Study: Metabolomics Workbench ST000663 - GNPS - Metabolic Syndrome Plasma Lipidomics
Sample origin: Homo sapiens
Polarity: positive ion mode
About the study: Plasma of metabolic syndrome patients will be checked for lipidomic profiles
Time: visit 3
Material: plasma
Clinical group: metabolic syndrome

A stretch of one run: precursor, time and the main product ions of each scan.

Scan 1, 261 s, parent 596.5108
281.252 5
515.483 24
525.464 15
525.497 6
533.480 6
543.473 50
561.491 91
579.399 6
579.496 85
596.512 100

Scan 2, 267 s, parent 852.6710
184.073 39
427.356 8
444.383 68
462.396 100
792.461 9
792.504 9
793.467 5
817.589 6
834.555 6
852.681 12

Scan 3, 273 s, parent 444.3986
102.128 6
165.093 16
174.148 17
175.918 6
203.104 6
217.961 9
235.973 10
311.291 29
395.078 4
444.400 100

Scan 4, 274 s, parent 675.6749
184.073 32
185.076 11
186.077 5
303.302 6
321.314 11
338.340 100
615.436 2
657.519 2
675.673 23

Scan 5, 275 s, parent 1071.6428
429.372 12
581.239 14
582.247 100
583.257 5
1011.616 23
1071.641 37

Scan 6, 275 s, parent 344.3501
152.063 3
153.073 2
195.108 2
215.025 5
251.002 2
251.048 4
327.012 2
327.078 65
327.204 11
344.350 100

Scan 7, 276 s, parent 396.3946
57.071 6
59.062 39
113.132 16
149.024 100
165.126 6
187.924 5
216.948 5
249.071 12
379.212 41
396.390 22

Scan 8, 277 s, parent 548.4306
59.062 5
153.092 12
165.090 23
265.102 29
265.133 7
431.397 8
451.365 8
468.392 9
489.244 4
531.399 100

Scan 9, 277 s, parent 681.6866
344.350 100
344.379 7
413.277 8
619.388 13
621.337 19
621.422 53
621.450 39
663.473 10
664.449 43
681.684 27

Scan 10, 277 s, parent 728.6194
113.134 9
149.023 42
167.031 15
184.076 4
279.164 22
338.283 4
391.280 100
668.404 23
711.453 6
728.625 10

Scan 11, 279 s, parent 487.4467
59.063 43
159.119 15
175.147 15
284.764 19
296.985 15
349.250 22
445.362 27
469.359 100
487.442 38
487.452 13

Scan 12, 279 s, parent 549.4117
133.093 6
173.131 6
175.150 6
201.163 5
279.214 9
317.104 8
335.119 16
353.122 6
489.252 51
549.414 100

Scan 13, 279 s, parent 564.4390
133.084 3
181.030 2
184.076 2
261.973 2
392.099 2
417.150 2
504.227 10
547.326 2
547.352 2
564.433 100

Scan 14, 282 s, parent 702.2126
184.070 22
281.050 24
341.023 30
355.070 65
371.097 46
429.083 40
445.125 44
643.277 21
644.285 43
702.218 100

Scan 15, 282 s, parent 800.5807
184.072 33
185.074 4
186.075 2
621.315 3
782.561 100
800.575 85

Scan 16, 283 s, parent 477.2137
213.163 9
215.143 8
223.055 11
271.202 20
279.115 25
281.118 4
305.033 13
335.177 41
361.097 34
417.157 100

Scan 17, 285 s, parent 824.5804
184.074 28
621.310 24
638.336 10
703.294 5
704.303 39
720.281 10
722.306 24
764.350 11
806.566 100
824.578 63

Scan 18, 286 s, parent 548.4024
368.396 9
376.394 59
394.397 28
394.420 4
530.393 3
548.407 100

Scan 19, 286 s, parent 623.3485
223.051 17
224.055 14
280.118 16
336.181 12
454.127 22
455.127 26
510.188 61
511.191 100
566.253 25
567.252 83

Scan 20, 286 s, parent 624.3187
224.057 4
280.120 3
455.128 6
456.138 4
510.188 5
511.193 17
512.199 19
567.258 6
568.255 14
624.320 100

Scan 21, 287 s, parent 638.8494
223.052 19
271.206 18
279.115 22
335.178 25
397.061 9
453.123 34
509.184 92
565.247 65
621.309 100
622.943 7

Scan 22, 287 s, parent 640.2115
223.052 7
336.181 6
454.127 10
509.186 10
510.189 34
511.191 21
566.251 22
567.254 17
622.314 89
623.318 100

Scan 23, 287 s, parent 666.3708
271.209 3
335.178 3
433.148 4
453.127 5
509.189 10
565.246 9
621.309 97
666.367 100

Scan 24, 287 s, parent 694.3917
74.061 1
74.098 10
184.075 4
509.186 7
579.535 15
621.318 21
694.395 100

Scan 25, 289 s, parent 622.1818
223.052 35
271.206 16
279.115 26
335.177 21
453.123 35
454.125 17
509.186 100
510.188 71
565.248 56
566.251 50

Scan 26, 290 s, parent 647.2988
60.083 1
184.079 18
576.862 4
629.332 6
647.307 100

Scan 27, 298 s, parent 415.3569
149.095 7
151.076 45
155.064 9
159.114 5
163.072 8
177.094 7
191.111 9
303.081 4
397.352 15
415.360 100

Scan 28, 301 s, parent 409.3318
57.073 7
149.024 100
150.028 54
167.032 16
168.035 8
280.159 16
293.211 6
392.265 5
392.288 67
409.336 31

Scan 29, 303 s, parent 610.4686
125.137 4
165.088 19
184.075 3
281.054 11
355.067 25
431.385 100
490.244 6
508.332 5
517.205 7
592.447 6

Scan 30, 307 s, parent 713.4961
162.953 3
184.073 8
444.209 2
503.284 4
514.447 1
530.428 2
638.441 2
654.423 20
695.555 1
713.500 100

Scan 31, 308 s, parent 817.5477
219.175 28
470.227 14
526.287 15
632.333 25
688.393 66
713.490 13
744.456 27
757.544 12
800.527 23
817.549 100

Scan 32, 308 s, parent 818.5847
184.073 24
219.173 9
632.327 5
689.404 21
745.461 13
758.539 6
784.587 17
800.578 28
801.530 11
818.577 100

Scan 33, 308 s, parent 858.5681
59.062 2
184.073 3
695.016 17
800.559 6
858.573 100

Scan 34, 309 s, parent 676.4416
125.000 4
184.073 100
185.076 16
658.535 2

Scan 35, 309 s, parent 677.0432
86.098 2
125.000 4
184.073 100
185.076 18
658.534 2

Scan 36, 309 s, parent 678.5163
86.095 3
125.001 4
184.072 100
185.075 34
186.079 29
187.083 2
616.258 2
622.482 4
659.547 3
675.577 2

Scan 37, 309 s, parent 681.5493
331.132 3
387.191 3
433.147 4
468.473 5
498.486 19
583.270 3
621.301 4
622.479 32
639.322 13
681.547 100

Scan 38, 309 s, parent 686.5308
184.072 54
474.458 17
492.476 15
514.458 40
638.445 56
638.484 5
656.982 7
657.007 5
675.545 100
686.526 93

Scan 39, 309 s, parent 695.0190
280.260 4
474.464 14
475.472 9
492.478 14
493.475 5
579.531 10
654.422 5
655.418 5
665.483 12
695.018 100

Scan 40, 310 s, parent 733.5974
184.073 40
657.537 4
675.542 100
715.569 3
733.588 25

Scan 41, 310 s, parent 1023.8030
184.070 13
518.487 12
519.497 3
638.460 10
675.539 56
697.475 3
697.524 67
843.587 4
1005.651 11
1023.796 100

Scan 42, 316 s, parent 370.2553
118.919 5
136.928 6
162.946 30
180.957 7
222.017 6
240.027 7
262.251 8
361.251 33
361.267 6
370.256 100

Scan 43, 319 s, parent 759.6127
184.074 28
701.558 100

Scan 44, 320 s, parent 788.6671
184.073 33
683.544 6
701.557 100
757.497 4
758.498 3
770.634 2

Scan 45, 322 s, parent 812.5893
184.073 22
754.538 100
794.584 4
812.594 62

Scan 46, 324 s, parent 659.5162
262.251 17
280.267 13
500.483 52
518.492 100
598.448 4
598.469 5
641.502 10
659.509 62

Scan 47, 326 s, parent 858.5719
184.075 9
673.496 6
713.490 8
741.512 5
798.490 9
799.549 6
800.583 5
814.510 7
840.599 7
858.582 100

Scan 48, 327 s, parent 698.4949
119.086 14
184.074 26
488.491 1
519.372 3
639.459 1
653.446 22
681.411 3
689.567 11
695.581 9
698.498 100

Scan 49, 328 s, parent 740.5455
88.112 6
184.071 15
185.076 3
681.451 7
689.560 6
690.568 7
709.039 13
720.194 3
722.504 7
740.551 100

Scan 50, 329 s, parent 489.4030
59.062 11
59.070 9
167.080 20
431.361 28
489.403 100

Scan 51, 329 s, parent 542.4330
114.066 48
165.092 8
196.976 1
410.265 3
429.379 2
507.326 5
507.346 2
542.432 100

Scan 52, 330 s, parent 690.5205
125.000 3
184.073 100
185.076 18
672.544 3

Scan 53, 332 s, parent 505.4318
59.063 100
59.085 2
165.089 7
167.071 6
392.234 9
408.343 9
427.365 3
488.380 10
505.428 57

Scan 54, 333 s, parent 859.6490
184.073 12
413.266 95
469.363 14
777.518 2
859.654 100

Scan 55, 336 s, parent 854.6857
149.023 17
167.031 8
184.073 17
279.159 9
391.283 100
408.305 6
429.374 35
810.488 6
836.608 11
854.692 8

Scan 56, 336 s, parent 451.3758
71.087 19
151.076 11
165.094 40
201.133 12
233.153 13
251.170 14
279.196 10
289.212 19
369.828 22
451.377 100

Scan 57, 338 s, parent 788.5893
184.073 16
730.536 100
788.590 25

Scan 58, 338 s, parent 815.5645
184.074 9
219.174 17
362.171 7
517.310 7
753.517 18
756.559 8
757.554 33
771.537 8
798.573 7
815.560 100

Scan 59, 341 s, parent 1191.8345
219.174 24
784.524 11
800.025 3
801.551 100
1191.822 7

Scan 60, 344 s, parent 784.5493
184.073 64
185.076 8
186.076 7
203.142 3
219.174 100
625.514 7
766.532 3
780.537 4
780.580 4
782.046 4
